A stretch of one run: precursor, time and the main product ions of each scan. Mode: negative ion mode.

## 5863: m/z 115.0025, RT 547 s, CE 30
71.0125:100 115.0029:9

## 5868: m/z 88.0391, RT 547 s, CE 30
88.0392:100 63.5985:2 60.9838:2 62.2139:1

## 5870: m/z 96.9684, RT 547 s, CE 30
78.9577:100 96.9684:17

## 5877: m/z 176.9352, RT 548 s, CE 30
78.9577:100 158.9245:32 176.9352:31

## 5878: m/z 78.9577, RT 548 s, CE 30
78.9577:100

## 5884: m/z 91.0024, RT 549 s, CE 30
88.2960:100

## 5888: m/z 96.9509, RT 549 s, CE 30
78.9578:100

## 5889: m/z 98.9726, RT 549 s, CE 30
80.9620:100 78.9578:35 98.9727:21

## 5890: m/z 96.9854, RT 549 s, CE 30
78.9577:100

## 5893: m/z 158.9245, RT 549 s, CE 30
158.9245:100 78.9578:39

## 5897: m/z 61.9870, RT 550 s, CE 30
61.9870:100

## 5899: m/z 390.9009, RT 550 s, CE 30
131.0451:100 194.9458:94 96.9684:58 176.9354:44 203.0671:37 293.1001:29 101.0229:5 218.1428:5 113.0341:4 78.9580:4 173.0558:3 218.1228:3 185.0564:3 243.2008:3 255.0515:2

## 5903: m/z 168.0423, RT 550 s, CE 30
78.9578:100 168.0425:7

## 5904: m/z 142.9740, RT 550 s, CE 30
99.3863:100 111.3303:91 102.7669:85

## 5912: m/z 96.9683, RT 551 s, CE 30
78.9578:100 96.9684:16

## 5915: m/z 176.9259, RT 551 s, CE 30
78.9578:100 158.9247:33

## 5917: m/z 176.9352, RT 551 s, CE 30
78.9578:100 176.9355:33 158.9248:32

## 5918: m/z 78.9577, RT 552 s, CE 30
78.9578:100 62.9627:1

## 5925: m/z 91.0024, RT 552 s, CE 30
63.6796:100 57.3332:88

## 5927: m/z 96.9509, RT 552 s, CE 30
78.9578:100

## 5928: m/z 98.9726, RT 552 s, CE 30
80.9620:100 78.9578:38 98.9726:22

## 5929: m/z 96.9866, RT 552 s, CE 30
78.9578:100

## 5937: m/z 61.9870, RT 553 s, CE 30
61.9870:100

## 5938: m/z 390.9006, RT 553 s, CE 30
131.0452:100 194.9461:66 96.9685:59 176.9351:39 203.0670:36 293.0994:24 101.0231:9 218.8922:6 78.9578:5 113.0344:4 173.0566:3 161.0455:3 104.0997:2 118.1385:2

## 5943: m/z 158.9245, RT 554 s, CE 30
158.9245:100 78.9578:40

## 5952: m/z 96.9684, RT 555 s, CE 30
78.9578:100 96.9684:15

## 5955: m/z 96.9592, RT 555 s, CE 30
78.9578:100

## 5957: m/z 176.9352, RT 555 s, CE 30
78.9578:100 176.9353:35 158.9246:32

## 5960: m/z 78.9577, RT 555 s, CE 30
78.9578:100

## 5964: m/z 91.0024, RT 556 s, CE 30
76.6658:100

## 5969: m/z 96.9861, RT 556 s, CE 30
78.9578:100

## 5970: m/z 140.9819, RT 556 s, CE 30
140.9820:100 112.9869:79

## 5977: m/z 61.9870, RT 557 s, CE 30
61.9870:100

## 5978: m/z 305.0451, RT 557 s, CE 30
253.0468:100 305.0453:58 225.0517:52 160.0065:38 165.0665:21 271.0575:20 259.0393:18 209.0565:16 155.0818:10 287.0347:10 74.0236:8 125.0345:8 181.0611:7 183.0776:7 227.0680:7 152.0343:6 124.0393:6 191.0457:5 178.0136:5 143.0449:5 108.0441:5 140.0706:4

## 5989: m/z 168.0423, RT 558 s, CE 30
78.9578:100 168.0427:7

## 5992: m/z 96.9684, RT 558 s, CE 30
78.9578:100 96.9684:17

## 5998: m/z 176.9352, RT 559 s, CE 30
78.9578:100 176.9353:34 158.9245:32

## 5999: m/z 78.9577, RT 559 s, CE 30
78.9578:100

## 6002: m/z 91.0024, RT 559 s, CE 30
55.1403:100 76.8926:87 54.1169:83

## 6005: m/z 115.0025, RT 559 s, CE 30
71.0125:100 70.4281:7

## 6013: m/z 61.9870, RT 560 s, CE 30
61.9870:100

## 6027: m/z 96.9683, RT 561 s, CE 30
78.9578:100 96.9684:16

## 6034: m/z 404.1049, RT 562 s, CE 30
61.9870:100

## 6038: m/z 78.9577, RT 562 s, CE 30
78.9578:100

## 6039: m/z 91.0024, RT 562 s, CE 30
53.5623:100 68.1633:85

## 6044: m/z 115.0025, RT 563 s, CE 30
71.0125:100 115.0026:10 65.9436:6 85.4014:5

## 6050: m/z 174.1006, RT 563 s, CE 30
132.0854:100 131.0816:35 157.0807:6

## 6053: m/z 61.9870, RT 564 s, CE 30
61.9870:100

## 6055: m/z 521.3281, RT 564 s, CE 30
173.1036:100 131.0815:20

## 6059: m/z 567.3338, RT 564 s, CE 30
173.1036:100 347.2167:11 131.0816:10

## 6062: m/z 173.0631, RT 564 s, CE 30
131.0815:100 156.0770:4

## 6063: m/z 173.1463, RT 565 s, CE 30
131.0815:100 156.0770:5

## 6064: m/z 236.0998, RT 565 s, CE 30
61.9870:100

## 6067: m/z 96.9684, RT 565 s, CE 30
78.9578:100 96.9684:16

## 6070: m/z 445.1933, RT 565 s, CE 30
96.9684:100 271.0812:12 78.9578:9 173.1034:3

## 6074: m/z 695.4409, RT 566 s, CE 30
173.1036:100 347.2165:15 131.0816:11

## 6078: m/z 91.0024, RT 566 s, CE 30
50.2086:100 77.8207:95

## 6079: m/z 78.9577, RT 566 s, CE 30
78.9578:100 62.9628:1

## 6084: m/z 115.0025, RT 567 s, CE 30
71.0125:100 115.0026:5 96.6572:4 60.5008:4

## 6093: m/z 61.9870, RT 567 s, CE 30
61.9870:100

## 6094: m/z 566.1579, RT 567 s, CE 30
61.9870:100

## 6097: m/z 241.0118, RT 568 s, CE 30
241.0119:100 78.9578:32 96.9685:12 173.1037:10 131.0816:9 223.0016:1

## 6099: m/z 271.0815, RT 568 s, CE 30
96.9684:100 78.9578:13 74.9898:4

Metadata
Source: Arabidopsis thaliana
Instrument: Thermo Q Exactive HF hybrid Orbitrap
Material: plant tissue
Method: HILIC amide, negative mode
Data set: Arabidopsis Nit1 knockout metabolomics
Accession: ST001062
